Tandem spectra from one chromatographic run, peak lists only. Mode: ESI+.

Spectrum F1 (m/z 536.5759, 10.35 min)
86.1052 6
103.0959 7
109.1007 8
135.0778 6
201.7719 7
251.0472 6
253.0433 9
254.2451 6
281.2949 11
282.2786 65
283.2760 17
284.2925 14
299.3049 9
306.1153 6
307.1112 15
307.8009 6
325.3346 6
351.3896 8
363.1709 35
364.1724 17
366.1732 6
385.1469 7
419.2316 18
420.2392 11
441.2208 17
444.8514 7
475.3095 6
476.2917 6
497.2788 83
497.3916 9
498.2866 11
499.2804 13
517.0079 7
534.4408 6
534.5637 8
536.5762 100

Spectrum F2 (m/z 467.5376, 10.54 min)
85.1048 7
133.0869 8
175.1468 9
209.1745 9
212.2504 8
214.2580 12
242.2799 10
253.2131 7
270.3205 7
280.2907 6
281.1033 6
310.8497 8
313.1918 7
322.3548 8
322.3638 8
322.3777 12
323.4016 8
326.3054 23
343.2400 8
350.2134 7
368.3579 7
369.9659 6
379.2765 6
409.2888 8
424.4469 7
424.6845 7
425.2500 8
426.3698 6
437.3620 8
450.4580 7
452.7730 8
464.3938 6
465.3605 8
465.3968 8
465.4825 6
467.5379 100

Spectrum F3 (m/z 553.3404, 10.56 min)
121.1030 11
140.8726 13
157.1259 10
200.8635 10
253.2443 14
254.2480 10
269.2589 10
270.3142 15
280.2735 10
282.2748 11
283.2733 12
284.3041 12
301.2894 14
305.1697 10
309.1277 11
311.3049 11
320.2842 11
363.1756 10
389.1764 13
408.2350 12
415.3141 11
417.2325 13
441.1733 10
441.2168 47
459.2285 14
485.6640 11
497.2769 100
497.3348 10
498.2784 40
508.5269 12
508.5807 10
509.5401 12
548.6785 11
550.6251 44
551.4104 28
551.6303 40

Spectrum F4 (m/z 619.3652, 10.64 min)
107.0547 26
125.1370 21
206.9720 19
207.0978 17
226.0734 18
249.1486 16
264.2688 28
285.2607 21
332.3090 18
347.2579 28
352.9373 22
354.9418 21
365.2355 19
367.2555 25
380.3062 23
413.9737 19
414.9537 16
415.9781 28
455.9858 31
469.3753 19
478.0020 24
501.4201 20
518.0157 18
520.5796 16
527.3456 18
540.0132 30
559.5125 23
560.5122 17
573.3436 18
573.3769 23
577.4203 19
596.3256 20
616.5860 24
617.5121 31
617.5893 24
619.3620 100

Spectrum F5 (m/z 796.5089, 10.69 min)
88.0437 15
103.0759 16
132.1005 14
147.9914 14
157.1338 17
184.0768 20
191.9996 14
308.2899 15
324.6793 13
342.3423 17
360.7637 15
383.2241 14
406.0542 20
464.3000 16
495.3861 14
543.5145 14
570.3979 15
575.3889 14
591.5507 15
607.3950 17
611.4998 17
619.4196 15
652.5021 15
657.5234 14
659.5945 16
725.5574 23
726.5453 15
738.5551 100
739.5475 55
740.5381 22
750.9803 16
753.0463 18
767.5106 14
793.4900 22
794.1944 15
794.4857 16

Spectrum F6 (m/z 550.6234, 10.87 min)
99.1166 11
102.1274 13
152.0668 11
157.0811 11
227.2347 9
231.0169 9
231.7335 11
266.2998 11
277.1807 11
283.3102 9
295.2715 11
296.2629 12
297.2560 10
325.3165 10
330.3156 13
390.2126 10
397.0868 10
414.2780 9
417.2409 9
422.9571 9
427.2317 10
451.0019 12
451.7663 10
468.9967 9
481.9130 9
495.5709 9
508.5525 11
515.3005 10
534.5545 23
536.5445 14
547.2642 14
547.3759 18
547.4525 12
547.5747 11
548.5614 10
550.6266 100

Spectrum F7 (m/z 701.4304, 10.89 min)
60.9468 5
87.0967 6
95.0934 6
99.1146 4
108.0939 5
119.0534 7
123.0468 6
125.0037 5
139.0712 5
184.0735 100
185.0776 10
247.2322 4
252.2653 5
264.2043 7
264.2666 38
265.2733 18
282.2789 12
341.1913 8
412.3301 6
422.1602 5
440.3347 5
502.4857 5
522.5092 5
525.1661 6
561.5219 7
599.5195 5
603.6506 4
610.0197 5
642.4924 5
676.4496 5
683.5535 6
698.4554 5
698.5166 6
699.4363 5
699.8937 5
701.4296 66

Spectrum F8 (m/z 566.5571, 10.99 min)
76.9637 15
96.0844 14
105.9223 12
109.1025 13
140.1067 11
173.0220 13
196.2084 12
252.2680 20
255.2282 11
264.2691 75
265.2731 72
268.2875 16
281.2929 34
282.2799 100
283.2766 43
284.2273 11
284.3030 14
284.9718 14
299.3028 29
300.3024 28
310.3107 79
311.3090 29
312.3332 29
314.3071 13
327.2945 14
327.3372 38
453.2795 11
509.2664 12
520.6590 16
528.6058 14
535.6859 12
563.3174 18
563.3694 13
563.4054 15
564.4344 12
564.6372 16

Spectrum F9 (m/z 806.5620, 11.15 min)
82.9436 9
86.1003 10
87.0465 8
146.9819 18
157.1282 13
184.0743 100
185.0818 7
219.1629 7
243.2865 7
319.2637 9
450.3007 7
465.2239 8
467.3358 7
557.4337 7
575.2961 8
588.5306 9
603.5309 7
605.5641 9
625.5129 13
626.5121 7
627.5425 9
639.6360 7
690.6364 10
742.5579 7
745.6595 7
748.4739 7
749.5016 12
750.4864 6
750.5364 8
752.5615 7
753.5564 6
757.6107 8
784.5687 7
802.6110 7
803.5775 8
806.5533 10

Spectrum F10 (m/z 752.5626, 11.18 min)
87.0485 24
117.0943 15
146.9844 14
164.0116 16
184.0725 38
233.1973 17
235.1562 19
237.1142 15
263.1746 20
287.2787 14
289.2092 16
311.1367 14
338.3114 14
341.1913 21
368.9872 19
381.1597 14
383.3244 14
388.2712 17
552.5361 16
570.5295 15
573.4771 16
575.4924 14
589.5314 16
616.5355 17
620.5245 14
629.4869 16
691.5100 14
694.5200 17
707.4604 14
709.3803 100
710.3732 65
711.3823 28
712.3807 17
719.5133 23
749.5629 17
752.5648 43

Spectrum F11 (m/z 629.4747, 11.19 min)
106.9664 7
175.1335 6
193.1552 9
236.9308 9
252.1986 7
259.2073 9
259.2905 6
262.2212 6
263.1329 6
263.2199 6
264.2498 8
265.1909 6
267.3057 7
280.1141 6
323.1801 7
373.2361 11
413.4613 7
420.9727 8
432.1022 7
487.3175 8
506.6197 10
509.5321 6
515.3278 8
517.2203 8
522.4095 8
522.5861 6
545.5499 7
585.4063 7
588.5608 6
595.3268 8
626.5234 6
626.5861 11
626.6634 6
627.3198 6
627.4542 7
629.4722 100

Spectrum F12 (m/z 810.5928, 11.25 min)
125.0035 12
130.0994 12
146.9824 10
184.0738 100
185.9926 13
186.0766 17
186.1227 13
203.1369 10
207.9969 13
264.2686 10
329.2430 11
415.2247 11
417.2504 11
442.1171 13
443.2589 10
524.3231 10
536.3256 11
606.5577 11
626.6367 12
627.5377 11
628.6137 15
642.5200 15
646.5725 16
647.4090 13
649.2997 13
674.5991 12
712.6294 11
749.5161 11
751.5216 13
770.4791 11
795.5423 15
805.0966 11
807.4982 13
808.0152 13
808.5830 17
808.5999 14

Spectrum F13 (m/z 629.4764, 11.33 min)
72.0033 8
95.0858 7
117.0903 6
161.9594 13
220.0326 10
244.8288 11
261.2182 9
266.8448 7
289.2504 9
317.2114 6
321.1394 7
339.3513 8
353.0951 7
373.2002 11
373.2423 10
375.2421 7
485.7836 9
487.2743 11
507.4127 10
510.5564 9
517.2662 8
518.5239 8
522.0787 6
528.3654 7
533.4310 6
547.3025 8
571.4998 8
585.5370 8
626.2855 11
626.6487 7
627.3250 11
627.3583 25
627.4402 7
627.5211 7
629.4771 100

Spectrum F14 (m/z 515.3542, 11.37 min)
135.0082 11
183.0251 13
189.0521 16
196.8605 11
206.0891 10
211.1161 7
221.1271 15
222.8627 8
233.1119 10
235.2474 8
241.2703 9
243.9361 10
244.0479 10
255.2885 12
256.2644 11
257.2675 14
264.2686 12
269.2325 7
281.2992 8
282.3069 10
297.1595 9
311.2906 8
319.7967 11
364.3657 10
386.9792 11
408.7810 14
413.3392 10
458.9767 10
468.4064 8
469.3016 7
469.3664 8
470.3012 8
512.5076 13
513.3206 9
513.4377 7
515.3539 100

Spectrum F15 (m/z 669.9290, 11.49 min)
139.1346 10
200.1263 12
203.1332 10
211.1367 9
245.9993 7
254.2515 9
261.1711 10
277.1676 9
327.1405 11
333.2086 7
442.2057 9
464.7277 8
489.2898 8
504.3940 9
513.3397 10
551.3176 8
552.4898 9
557.7118 8
590.6990 9
591.3611 8
615.5854 9
622.4947 7
625.3795 9
626.3820 15
629.3718 100
630.3808 42
631.3727 12
631.4509 10
633.9039 9
634.5146 8
635.0154 8
649.6381 8
660.3748 9
667.4023 11
667.5482 8
667.5822 9

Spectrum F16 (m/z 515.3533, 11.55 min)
120.0792 19
166.0881 20
174.0511 12
174.1508 10
193.1217 13
199.0757 12
212.2325 14
213.0441 17
228.2273 17
229.1953 12
231.0982 11
235.2139 16
256.2620 16
257.2615 10
270.3199 17
283.2666 14
284.3347 11
317.2178 15
319.7897 16
336.7991 30
345.2381 18
355.1289 22
363.7912 12
364.1610 17
368.3571 12
369.2198 21
380.3525 12
408.7933 18
454.3001 12
469.3294 12
497.2666 11
512.5071 11
513.2443 12
513.3636 21
513.4335 14
515.3560 100

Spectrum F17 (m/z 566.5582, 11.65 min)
124.0879 16
139.0760 14
205.0379 17
219.1105 16
236.2491 19
250.2233 15
252.2674 19
253.2700 13
257.2684 18
264.2698 56
266.2850 19
270.3041 13
273.1888 16
277.1247 16
281.2966 14
282.2790 100
282.3156 37
283.2761 16
284.2850 14
285.2910 19
292.3347 16
299.3076 23
310.3126 82
311.3096 16
312.3093 17
326.3538 13
371.2439 14
464.5179 21
478.5461 14
501.9997 14
520.5731 33
521.5751 18
549.5783 17
563.4351 17
564.5957 22
564.6436 17

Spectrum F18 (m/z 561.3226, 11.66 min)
166.0934 8
176.0342 8
203.0699 9
221.1097 7
241.1039 9
262.2499 9
264.2754 18
268.8058 9
281.2962 12
282.2739 7
282.3140 8
283.2332 8
284.2851 7
298.3295 13
315.0515 13
390.1104 10
418.3459 14
429.1072 10
500.3871 11
514.4073 7
514.4839 7
515.1063 7
515.3153 13
515.3770 13
516.3159 10
517.3374 11
518.4186 6
518.9754 8
533.1544 8
543.5363 7
551.3126 7
555.7836 8
558.5043 12
559.3815 46
559.5120 25
561.3234 100

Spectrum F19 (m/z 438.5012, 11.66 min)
87.0484 9
165.0779 10
198.2297 11
215.1997 10
245.7311 5
254.2830 9
257.1342 11
283.2667 6
311.0175 9
338.2346 6
338.3808 6
341.2022 8
370.9639 6
393.2300 8
397.2729 6
405.9531 9
436.4971 8
438.5044 100

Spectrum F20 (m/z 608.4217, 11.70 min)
87.0468 10
95.0839 8
132.1028 7
161.1207 7
170.2024 6
200.1126 9
203.1242 6
216.9212 7
219.1343 7
225.2230 7
241.2157 8
266.2898 6
279.2270 8
284.2969 11
309.3250 7
314.9781 7
341.3536 7
372.2370 6
429.1123 7
445.0073 6
480.5143 6
493.2603 7
542.9631 8
550.6234 8
565.5714 7
591.5031 8
605.0626 10
605.3267 7
605.4174 6
605.4967 8
605.5498 7
605.6006 10
606.4030 9
606.4683 9
606.6704 11
608.4225 100

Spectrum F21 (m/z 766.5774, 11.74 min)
111.1220 12
120.9721 10
164.0075 11
170.1194 12
182.1314 9
184.1058 11
188.1356 10
208.1868 13
211.0937 9
242.2200 11
245.2894 13
295.2208 15
341.3050 17
361.0884 11
432.9710 9
442.2272 13
443.2687 13
458.9826 9
465.1741 10
485.2054 11
505.3238 10
563.5205 10
573.9163 9
606.5548 9
625.5145 17
627.5297 20
628.5508 21
633.5195 9
647.5657 9
689.9598 10
699.5376 9
710.5062 9
727.5245 13
763.0123 11
763.4817 15
766.5828 100

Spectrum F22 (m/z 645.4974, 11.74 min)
124.0922 11
138.9145 7
162.9374 7
229.1509 7
233.1735 8
249.1399 9
264.2673 12
272.7775 7
275.8260 8
282.3413 8
283.2606 7
299.1946 7
309.1770 6
335.8268 7
385.2307 7
411.2677 10
418.2493 6
433.0910 8
443.2854 7
514.2507 6
528.3471 7
575.4365 7
576.4691 8
587.4915 7
588.5077 9
590.6613 7
602.4104 6
608.1714 5
608.4199 100
608.4999 6
608.5715 7
609.4183 10
641.9026 7
642.6078 6
643.5630 10
643.6180 7

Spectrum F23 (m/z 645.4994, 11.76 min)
115.0707 9
151.0003 6
183.2141 9
196.0031 8
216.9270 8
222.1075 9
242.2881 8
244.1670 9
250.2487 6
264.2773 9
284.2920 6
299.1445 7
299.2029 6
312.3237 7
331.1983 9
335.2224 11
342.7580 7
344.2538 8
363.3054 7
404.3856 7
433.0000 8
474.3354 6
477.2865 10
527.2694 7
530.4420 6
570.3124 8
578.5055 6
589.5121 7
602.2104 6
607.0054 8
607.1523 8
608.4232 100
609.4385 8
623.9596 6
627.5930 6
643.6060 8

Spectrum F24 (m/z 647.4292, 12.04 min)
98.9883 17
124.0901 15
131.0790 22
157.1190 22
158.9657 16
175.0446 17
176.0638 20
205.0811 17
218.9152 15
258.1593 16
264.2695 24
283.8333 14
284.8255 17
300.2942 14
309.2822 17
310.8047 14
311.2970 18
315.0596 19
316.3028 15
383.8668 14
389.2641 32
400.7844 18
440.9745 17
467.8065 21
479.3389 18
481.3648 16
493.3358 14
557.5161 19
578.5121 14
589.0833 14
593.4722 16
606.0269 15
634.6265 14
645.3831 16
645.4711 18
647.4354 100

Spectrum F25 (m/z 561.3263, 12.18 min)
128.9527 24
182.9207 21
200.8610 21
209.1830 18
226.1096 13
228.1407 19
248.8730 17
264.9742 14
279.1237 16
279.2765 15
288.9492 14
310.9863 17
358.1891 15
403.2626 14
405.2370 14
424.9630 16
428.1735 13
459.2888 16
463.4646 15
469.3072 14
476.3310 15
503.2876 19
513.3715 17
515.3068 19
515.4228 13
516.2444 14
516.3212 13
518.3422 18
522.5597 18
523.9875 13
535.4156 16
540.6259 13
559.3792 81
559.5155 100
559.6088 16
561.3274 86

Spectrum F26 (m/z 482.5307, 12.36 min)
80.9522 12
151.8054 11
175.8584 9
176.0667 8
192.0745 10
197.0765 9
201.0928 8
226.2450 10
228.2316 23
228.2617 12
239.1184 13
242.2842 11
244.2886 15
254.2843 22
255.2869 18
255.3155 11
256.2602 12
258.2888 13
269.2962 9
282.3187 11
283.2681 12
297.2127 11
347.2227 11
366.4236 16
397.0292 9
419.2999 10
423.0407 8
425.1572 8
437.4799 9
442.1657 11
450.2782 11
464.5138 21
465.5356 13
472.5658 10
480.5544 100
482.5338 67

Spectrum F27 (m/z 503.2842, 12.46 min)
95.8960 12
117.0927 8
150.9982 8
185.8933 10
202.0947 12
220.9865 10
256.9378 14
266.2871 8
275.9356 8
277.0627 6
277.2745 9
283.2646 10
305.1052 14
309.0745 8
315.0846 8
368.1454 7
369.1415 9
399.2330 19
406.2032 7
411.2669 8
415.2391 10
437.1929 7
437.2885 11
439.9862 7
443.3240 10
449.2072 8
457.2791 46
458.2824 26
459.2690 9
460.4753 8
461.0172 7
461.2819 9
499.8924 8
501.3357 9
501.5244 8
503.2870 100

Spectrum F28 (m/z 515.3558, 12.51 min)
123.1196 15
149.0959 15
201.8707 9
205.0435 15
206.8950 13
208.8812 12
215.0948 7
254.9841 12
256.2656 23
257.2619 9
283.2690 14
287.1475 16
333.2049 13
349.0942 9
354.2646 10
381.8044 12
410.4635 8
426.8210 17
427.3017 10
432.3253 9
446.3830 13
466.5206 12
470.3267 15
471.2381 12
471.7863 13
512.3133 13
512.3943 10
512.5054 24
513.4162 33
513.4658 11
513.4973 11
513.5468 7
515.3537 100

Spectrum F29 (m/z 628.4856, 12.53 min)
123.1148 9
124.1204 9
176.0602 9
206.9004 7
230.1137 6
239.1474 9
260.8220 11
293.1499 7
299.2497 9
309.3258 9
347.0720 8
383.9035 6
395.0326 8
396.2464 7
468.8663 7
521.5858 8
526.3316 9
531.1538 6
535.3724 11
554.2977 6
559.2885 7
560.3043 7
560.4991 100
561.0292 8
561.5027 49
561.5707 6
562.4936 6
569.4840 7
583.3477 6
585.5198 6
588.9930 7
614.6123 8
624.5322 7
625.2980 9
625.6460 6
626.3262 10

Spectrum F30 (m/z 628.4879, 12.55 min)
135.1172 7
195.1190 6
216.1634 5
265.2656 5
282.2777 4
283.2672 4
296.2804 6
313.2622 4
318.2142 5
341.2946 4
398.8520 5
411.3343 4
505.4799 4
521.5199 5
560.5022 100
560.6737 4
561.5038 28
562.5159 9
593.5051 4
626.4643 4

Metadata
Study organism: Homo sapiens
Instrument: maXis
Preparation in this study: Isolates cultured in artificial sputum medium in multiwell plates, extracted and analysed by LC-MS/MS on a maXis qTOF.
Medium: artificial sputum medium
Material: culture
Study: CF Strains ASM Media
Keywords: Cystic Fibrosis, isolates, pathogen
